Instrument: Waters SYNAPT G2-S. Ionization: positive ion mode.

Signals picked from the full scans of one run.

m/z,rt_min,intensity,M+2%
769.709,12.71,3.5e2,-
919.716,12.73,7.6e2,-
811.584,12.73,6.5e2,-
891.668,12.73,5.5e2,-
871.734,12.73,3.6e2,-
148.087,12.73,3.5e2,-
678.477,12.73,3.3e2,-
895.707,12.73,3.3e2,-
787.633,12.73,3.0e2,-
785.568,12.75,6.4e2,-
500.906,12.75,4.8e2,-
717.509,12.75,3.9e2,-
689.541,12.75,3.9e2,-
720.519,12.75,3.9e2,-
703.540,12.75,3.5e2,-
856.679,12.75,3.3e2,-
686.555,12.77,8.3e2,-
768.709,12.77,6.5e2,-
683.509,12.77,5.7e2,-
770.563,12.77,5.0e2,-
814.585,12.77,4.8e2,-
970.750,12.77,4.6e2,-
665.382,12.77,4.2e2,-
594.371,12.77,4.0e2,-
1084.816,12.77,3.2e2,-
928.719,12.77,3.0e2,-
996.755,12.78,1.9e3,16
677.480,12.78,5.0e2,-
782.575,12.78,4.9e2,-
787.611,12.78,4.1e2,-
839.709,12.78,3.8e2,-
776.623,12.78,3.8e2,-
745.591,12.78,3.7e2,-
782.592,12.80,6.3e2,-
199.181,12.80,4.2e2,-
842.722,12.80,3.9e2,-
893.691,12.80,3.8e2,-
796.608,12.80,3.6e2,-
309.279,12.80,3.1e2,-
572.489,12.80,2.9e2,-
368.424,12.80,2.8e2,-
733.530,12.82,5.4e2,-
841.590,12.82,5.0e2,-
839.651,12.82,4.1e2,-
273.167,12.82,3.0e2,-
1075.834,12.83,4.0e3,20
383.315,12.83,3.3e3,-
1091.808,12.83,3.2e3,26
926.723,12.83,8.5e2,-
577.335,12.83,7.8e2,-
857.564,12.83,4.1e2,-
482.457,12.83,3.9e2,-
526.429,12.83,3.1e2,-
706.500,12.83,3.0e2,-
815.570,12.85,1.3e3,-
836.773,12.85,6.8e2,-
824.767,12.85,5.6e2,-
954.730,12.85,4.9e2,-
694.634,12.85,4.3e2,-
814.645,12.85,3.2e2,-
967.715,12.85,3.2e2,-
783.602,12.85,3.2e2,-
811.590,12.85,3.0e2,-
149.024,12.85,3.0e2,-
226.217,12.85,3.0e2,-
840.585,12.87,1.0e3,-
808.737,12.87,1.0e3,-
719.516,12.87,5.3e2,-
865.673,12.87,4.7e2,-
523.467,12.87,4.4e2,-
883.683,12.87,4.1e2,-
820.640,12.87,4.1e2,-
696.573,12.87,3.0e2,-
882.686,12.89,1.4e3,18
694.543,12.89,5.5e2,-
430.388,12.89,5.1e2,-
512.378,12.89,4.6e2,-
350.255,12.89,4.1e2,-
746.555,12.89,4.1e2,-
688.473,12.89,4.0e2,-
787.623,12.89,3.2e2,-
719.552,12.89,3.1e2,-
668.617,12.90,6.3e3,14
817.665,12.90,1.3e3,23
829.671,12.90,9.8e2,-
705.506,12.90,9.5e2,-
926.710,12.90,8.6e2,-
789.635,12.90,8.2e2,-
826.619,12.90,5.4e2,-
677.471,12.90,4.9e2,-
840.598,12.90,4.1e2,-
734.534,12.90,4.1e2,-
877.659,12.90,3.9e2,-
354.286,12.90,3.7e2,-
658.508,12.90,3.1e2,-
312.363,12.90,3.1e2,-
173.078,12.90,2.9e2,-
814.570,12.93,4.6e3,-
830.545,12.93,3.3e3,22
952.728,12.93,2.7e3,18
